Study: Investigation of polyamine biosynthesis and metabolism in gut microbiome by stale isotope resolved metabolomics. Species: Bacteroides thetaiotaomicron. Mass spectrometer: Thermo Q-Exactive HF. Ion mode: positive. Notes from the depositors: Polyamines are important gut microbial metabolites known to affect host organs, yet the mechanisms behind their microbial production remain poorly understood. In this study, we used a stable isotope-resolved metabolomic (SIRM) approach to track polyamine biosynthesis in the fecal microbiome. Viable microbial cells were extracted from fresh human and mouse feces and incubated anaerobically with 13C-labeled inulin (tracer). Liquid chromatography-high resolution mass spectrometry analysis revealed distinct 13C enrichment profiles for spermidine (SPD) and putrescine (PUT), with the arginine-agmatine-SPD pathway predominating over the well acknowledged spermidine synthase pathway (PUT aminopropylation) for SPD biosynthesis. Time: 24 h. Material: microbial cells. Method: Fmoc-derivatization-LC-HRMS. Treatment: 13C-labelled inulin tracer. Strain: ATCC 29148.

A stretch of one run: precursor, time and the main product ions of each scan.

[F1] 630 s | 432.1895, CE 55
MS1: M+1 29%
58.066:3 84.081:4 91.055:3 121.065:5 136.112:3 165.070:10 178.078:73 179.086:100 180.089:19 205.789:11 210.122:18 211.075:4 229.086:4 236.100:3 272.092:5 304.873:9 308.890:3 432.191:3

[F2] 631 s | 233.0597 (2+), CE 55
56.966:8 107.050:8 130.065:9 165.070:6 178.078:58 179.086:100 180.089:29 181.092:3 192.033:3 192.081:6 204.033:6 215.049:22 216.053:11 219.042:5 222.044:14 233.060:8 261.055:5 273.044:3

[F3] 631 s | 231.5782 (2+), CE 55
144.081:5 178.078:55 179.086:100 180.089:13 188.038:4 206.049:8 215.049:66 216.053:6 217.065:10 235.075:5 256.076:4 261.055:5

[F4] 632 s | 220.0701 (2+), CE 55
178.078:62 179.086:100 180.089:14 183.033:5 192.033:68 193.037:6 194.049:10 201.043:4 203.143:3 210.044:26 212.060:5 233.060:4

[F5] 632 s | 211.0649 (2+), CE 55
56.966:7 70.066:5 86.097:3 98.061:4 120.081:8 144.081:6 165.070:5 178.078:95 179.086:100 180.089:14 182.069:4 188.038:5 204.033:4 206.049:14 206.066:4 215.049:72 216.053:11 217.064:8 233.060:28 256.076:3 304.860:4 304.882:5

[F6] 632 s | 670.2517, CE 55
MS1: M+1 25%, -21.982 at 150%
60.944:8 60.962:8 61.064:6 65.889:7 74.086:6 81.048:5 90.993:6 146.057:6 178.078:66 179.086:100 180.089:14 203.958:6 211.927:9 233.848:5 236.075:6 296.768:6 304.875:7

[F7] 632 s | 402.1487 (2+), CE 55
163.123:3 178.078:57 179.086:100 180.089:13 215.049:28 217.065:46 218.070:4 233.060:9 235.076:19 258.092:4 261.054:6 304.881:6

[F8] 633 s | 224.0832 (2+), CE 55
56.966:16 79.055:3 84.960:6 89.043:4 91.055:4 93.070:12 95.050:4 102.949:3 121.065:4 130.065:35 131.069:3 132.959:3 137.964:3 144.081:4 155.975:8 165.055:4 165.070:5 177.957:7 178.078:65 179.086:100 180.089:16 190.072:4 201.088:4 202.076:4 219.098:7 245.078:7 273.043:5

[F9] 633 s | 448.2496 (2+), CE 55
178.078:41 179.086:100 180.089:15 203.175:10 215.049:15 217.065:20 233.060:5 235.076:9 261.055:3 304.872:7

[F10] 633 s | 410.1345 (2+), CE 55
68.369:5 81.071:15 93.071:5 95.086:16 105.070:9 107.086:9 109.102:7 119.086:6 121.102:8 123.117:7 130.065:6 131.073:7 133.102:10 135.117:7 147.117:8 159.117:6 161.133:7 178.078:68 179.086:100 180.089:16 190.414:4 201.164:4 231.022:10 232.041:5 233.037:35 304.873:21 312.848:4 671.912:4

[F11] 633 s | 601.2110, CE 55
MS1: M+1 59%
56.966:7 84.960:23 102.971:4 110.072:17 178.078:79 179.086:100 180.089:26 192.033:5 233.038:10 577.342:6

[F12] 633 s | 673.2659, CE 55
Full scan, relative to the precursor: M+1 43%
114.066:6 178.078:61 179.086:100 180.089:8

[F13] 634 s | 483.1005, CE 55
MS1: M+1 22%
130.065:3 144.081:16 165.070:15 178.078:47 179.086:100 180.089:12 203.082:6 203.094:6 215.050:3 233.037:4 239.016:4 241.054:3 268.990:3 273.044:6 304.864:7

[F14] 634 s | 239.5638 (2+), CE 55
56.966:3 84.960:3 130.066:14 131.073:12 132.081:7 144.081:13 165.070:11 167.086:4 178.078:69 179.086:100 180.089:14 188.016:6 204.534:4 220.006:4 259.016:20 272.996:18 277.028:7 282.033:4 291.006:9 304.879:4

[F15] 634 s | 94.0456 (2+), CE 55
53.039:20 58.714:17 60.924:17 65.729:18 65.840:18 67.055:51 71.030:100 71.245:19 71.317:23 76.415:21 76.418:18 77.489:19 80.035:32 80.790:18 82.538:29 84.449:23 84.512:23 88.505:20 91.055:56 95.877:17 96.861:19 97.355:17 105.045:27 121.958:30 130.959:26 132.679:18 148.969:60 150.967:21

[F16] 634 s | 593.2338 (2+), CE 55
178.078:51 179.086:100 180.089:14 208.425:4 215.049:20 217.065:38 218.069:3 233.060:6 235.076:16 258.092:4 261.055:8

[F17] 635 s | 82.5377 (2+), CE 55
53.807:4 55.055:11 56.050:18 56.966:100 58.505:10 61.037:4 66.025:4 66.036:4 66.784:4 67.511:30 68.457:4 71.030:28 71.568:5 75.015:4 76.516:18 77.787:5 79.019:6 80.035:5 82.538:8 86.431:4 97.992:5 100.025:11 118.561:4 128.895:5 138.640:4 158.071:5 158.780:5 161.036:4

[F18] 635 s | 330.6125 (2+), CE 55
56.966:4 57.071:6 66.173:4 70.066:5 71.309:4 77.357:4 77.417:4 81.071:6 83.086:5 85.917:4 88.076:12 95.086:6 99.971:4 102.092:5 106.087:6 178.078:65 179.086:100 180.089:15 208.231:4 215.049:11 217.065:10 241.054:14 253.054:5 255.033:6 261.055:5 271.065:7 273.044:14 496.247:4

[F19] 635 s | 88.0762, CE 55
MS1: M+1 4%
70.066:1 81.114:1 88.076:100

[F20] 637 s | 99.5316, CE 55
56.050:4 56.966:4 58.030:100 58.066:6 58.919:3 65.925:4 66.063:4 69.034:57 72.082:5 73.976:4 82.066:15

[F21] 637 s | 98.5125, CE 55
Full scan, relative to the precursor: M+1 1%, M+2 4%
55.935:8 56.943:13 56.966:100 57.936:7 72.938:9 73.980:6 87.005:8

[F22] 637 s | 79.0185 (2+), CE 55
53.003:49 53.295:45 54.085:44 55.055:47 56.966:100 60.909:42 63.243:43 65.799:42 66.772:54 68.442:53 71.278:44 72.938:84 74.323:52 74.581:43 77.434:49 79.022:46 80.798:47 80.854:48 80.864:48 88.165:51 88.286:45 90.948:60 95.050:58 113.964:63 137.771:46 140.612:45

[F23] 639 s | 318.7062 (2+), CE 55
56.966:100 61.059:8 69.071:15 71.398:9 71.502:9 79.055:9 81.059:9 81.070:15 93.070:17 95.086:27 97.992:29 105.070:8 107.086:26 109.102:16 119.086:14 121.101:19 123.117:11 133.101:9 145.050:10 145.064:10 159.117:11 173.133:9 178.078:39 179.086:51 219.174:15 230.150:11 230.653:9 304.877:46

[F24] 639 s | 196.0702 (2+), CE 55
56.966:16 57.071:33 69.034:4 72.938:4 83.050:7 91.058:7 126.023:5 131.974:8 139.112:100 140.115:12 141.070:8 144.034:4 152.062:29 153.070:72 165.070:17 167.086:59 168.081:5 168.089:22 169.065:7 177.070:14 178.078:16 179.074:5 179.086:30 181.089:12 190.039:16 205.076:7 206.631:8 304.873:7

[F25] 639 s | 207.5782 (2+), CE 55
56.966:15 107.050:4 115.965:10 116.972:4 133.975:4 144.033:8 172.028:8 178.078:46 179.086:100 180.089:14 190.039:43 213.055:8

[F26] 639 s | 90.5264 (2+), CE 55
51.423:6 54.158:6 56.966:6 57.055:5 57.916:6 59.797:5 63.313:6 65.842:6 65.864:6 68.553:6 70.064:5 71.296:6 71.455:5 72.938:23 87.005:40 88.005:8 97.010:7 98.513:11 107.180:6 113.964:100 115.965:26 116.972:7 124.851:6 125.455:5 131.975:26 133.975:7 154.990:11 155.794:6

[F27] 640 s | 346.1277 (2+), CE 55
56.966:8 61.020:5 61.101:4 61.113:5 63.475:4 71.788:4 74.385:4 81.071:5 88.076:5 116.850:4 118.751:4 120.628:4 144.081:7 178.078:84 179.086:100 180.089:17 190.039:9 192.033:5 199.670:4 251.698:4 273.044:7 304.870:4 368.501:4 437.742:4 460.084:4 515.079:4 596.868:4 653.110:4

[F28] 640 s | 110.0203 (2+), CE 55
52.761:32 54.669:28 56.134:32 64.230:29 67.055:100 68.953:40 71.219:42 71.224:29 71.355:31 74.341:35 77.392:29 77.409:34 77.432:34 77.585:33 85.277:35 86.993:63 87.005:48 88.005:54 96.532:70 100.025:42 105.004:83 113.964:71 114.488:29 115.965:42 128.977:38

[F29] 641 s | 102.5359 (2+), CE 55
56.966:29 58.066:23 58.951:20 59.061:27 65.572:27 68.269:22 70.073:24 74.061:26 74.097:58 78.998:34 95.050:69 95.488:23 97.008:90 105.046:23 139.585:22 187.996:24 190.135:21 204.112:100

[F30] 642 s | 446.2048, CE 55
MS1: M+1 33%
53.005:5 57.071:5 60.950:6 61.014:6 91.058:6 105.034:8 117.065:5 178.078:64 179.086:100 180.089:13 200.998:5 224.137:25 364.090:5

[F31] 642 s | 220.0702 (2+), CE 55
56.966:3 174.061:7 178.078:62 179.086:100 180.089:16 181.017:3 183.033:4 192.033:73 192.071:4 193.037:5 194.049:10 201.043:4 203.143:9 210.044:31 212.059:6 233.060:5

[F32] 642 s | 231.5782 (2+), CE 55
84.960:4 144.081:5 178.078:59 179.086:100 180.089:12 188.039:3 206.049:8 215.049:64 216.053:6 217.065:10 235.075:5 256.076:5 261.055:4

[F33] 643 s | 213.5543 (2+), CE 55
56.966:26 57.071:6 59.121:5 65.910:5 67.055:5 71.363:5 74.329:5 74.406:5 80.047:5 84.960:26 88.076:11 102.971:6 107.050:7 110.382:5 111.008:6 144.011:9 171.081:15 178.078:100 179.086:81 180.089:18 203.261:25 204.034:18 222.044:49 240.054:12 245.060:10 304.866:16 358.080:5 388.330:5

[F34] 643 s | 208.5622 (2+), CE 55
56.966:18 117.960:4 144.033:6 146.049:5 153.070:9 154.018:4 172.028:10 178.078:53 179.086:100 180.089:20 181.065:36 190.039:23 192.054:12 210.066:3 213.054:4

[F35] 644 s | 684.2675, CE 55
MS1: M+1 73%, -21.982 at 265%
61.089:8 65.975:6 65.977:8 118.960:7 164.071:7 178.078:69 179.086:100 180.089:8 202.125:63 225.165:7 287.687:8 304.876:45 490.473:7 498.186:7 501.324:8 523.688:9 563.175:7

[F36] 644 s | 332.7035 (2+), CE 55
56.966:48 65.845:11 67.055:12 69.071:15 71.375:11 81.070:28 84.573:12 84.960:100 91.055:16 93.070:24 95.086:21 102.971:18 105.070:18 107.086:12 109.101:16 119.086:18 121.101:14 123.117:19 125.986:11 135.117:13 143.997:20 159.116:14 178.078:46 179.086:63 202.107:12 202.715:11 202.725:65 304.872:45

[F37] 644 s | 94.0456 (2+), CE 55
51.996:20 53.039:32 55.055:24 56.583:20 60.849:25 60.934:23 65.861:22 67.055:62 68.340:24 68.414:23 68.468:27 69.096:32 71.030:100 71.213:24 71.292:22 74.293:27 77.489:18 80.035:36 82.538:27 91.055:64 119.592:23 130.012:21 130.958:45 148.969:74 150.966:24 160.741:28 186.220:25

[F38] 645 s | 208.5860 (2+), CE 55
56.966:18 117.960:3 144.033:6 146.049:8 153.070:8 172.028:6 178.078:46 179.086:100 180.089:15 181.065:25 190.039:14 192.054:16

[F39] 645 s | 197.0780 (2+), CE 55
56.966:38 57.071:8 69.070:4 81.071:5 95.086:6 98.061:5 126.023:7 128.039:11 139.112:5 140.115:12 141.070:11 142.065:4 144.033:7 146.049:17 152.062:38 153.070:100 154.073:6 165.070:8 168.089:6 169.065:7 178.078:30 179.086:34 180.089:7 192.054:14 202.758:19 210.065:5 304.863:7 304.883:6

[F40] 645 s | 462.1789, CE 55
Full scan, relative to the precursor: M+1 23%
53.075:6 61.029:14 61.080:6 65.965:5 66.039:6 103.115:6 165.070:7 178.078:76 179.086:100 180.089:15 198.789:6 219.204:6 269.153:6 375.434:7 379.084:7 451.866:7 453.266:7

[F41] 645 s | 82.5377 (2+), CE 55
55.055:19 56.050:37 56.966:100 58.505:8 60.958:6 62.405:4 65.805:4 67.511:13 71.030:28 71.409:3 74.305:3 76.516:12 77.170:4 77.499:4 77.623:3 79.019:7 80.035:9 80.495:4 82.538:9 90.731:4 94.528:4 96.078:3 97.992:4 99.074:4 100.025:8 136.058:4 143.434:4

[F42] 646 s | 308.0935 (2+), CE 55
56.966:13 58.398:5 65.484:4 77.116:4 78.702:4 80.498:4 81.070:7 84.069:4 87.472:4 123.117:4 124.327:4 127.230:4 147.992:4 178.078:74 179.086:100 180.089:11 187.039:5 189.055:5 190.038:8 204.828:14 215.034:8 233.045:12 238.049:5 266.133:4 267.627:4 287.306:4 304.874:9 411.666:5

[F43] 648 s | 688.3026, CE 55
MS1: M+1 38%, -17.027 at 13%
70.066:30 84.081:8 178.078:43 179.086:100 180.089:8 203.858:6 304.871:4

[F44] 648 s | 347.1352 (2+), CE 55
50.442:3 56.682:3 56.966:6 59.724:4 63.124:5 65.624:4 65.647:3 71.056:3 71.090:4 72.564:3 118.001:3 124.076:3 128.502:3 133.348:3 178.078:76 179.086:100 180.089:11 190.339:4 192.033:11 192.054:5 194.049:17 210.043:4 212.060:7 218.201:3 241.054:7 273.043:12 517.268:4 591.708:4

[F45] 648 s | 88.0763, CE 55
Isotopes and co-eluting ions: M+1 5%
70.066:1 88.076:100

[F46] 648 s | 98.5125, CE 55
55.022:9 56.943:22 56.966:100 58.975:12 72.035:8 72.938:35

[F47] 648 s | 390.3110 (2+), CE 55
57.071:23 58.066:9 67.055:11 71.086:7 73.029:66 81.071:58 82.074:7 84.081:54 95.086:11 102.092:58 123.117:60 124.120:6 128.107:11 130.087:100 149.024:37 178.078:33 179.086:59 180.089:8 193.970:9 194.050:9 204.267:20 211.980:9 217.066:7 304.874:16 311.295:59 312.299:11 368.353:17 369.356:6

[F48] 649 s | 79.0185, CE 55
52.788:51 53.003:78 54.975:59 56.634:69 56.966:100 58.232:52 63.445:60 63.999:91 65.583:59 67.831:55 67.855:57 76.516:72 79.022:63

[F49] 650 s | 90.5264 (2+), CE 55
56.966:5 57.936:6 65.039:10 65.956:5 65.964:6 65.976:5 68.744:5 72.938:22 73.384:5 74.458:5 77.661:5 77.674:5 77.683:5 81.102:5 84.644:6 87.005:31 88.005:12 97.010:10 98.513:7 108.959:9 113.964:100 114.964:6 115.964:29 116.972:10 117.960:9 131.974:28 133.975:6 154.991:8

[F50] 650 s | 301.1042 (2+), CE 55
56.966:7 140.038:5 142.018:3 157.065:7 158.049:16 160.028:5 176.060:5 178.078:66 179.086:100 180.089:12 201.055:27 203.247:4 219.065:12 242.081:3

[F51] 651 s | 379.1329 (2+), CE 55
56.966:8 60.942:5 68.492:4 71.264:4 74.317:4 77.500:3 98.453:3 123.648:3 136.302:3 136.967:3 158.049:7 177.951:4 178.078:57 179.086:100 180.089:11 192.034:12 194.049:16 201.055:8 212.060:10 241.055:5 273.044:4 304.879:20 370.962:4 489.016:4 544.606:3 569.931:3 608.209:3 642.892:4
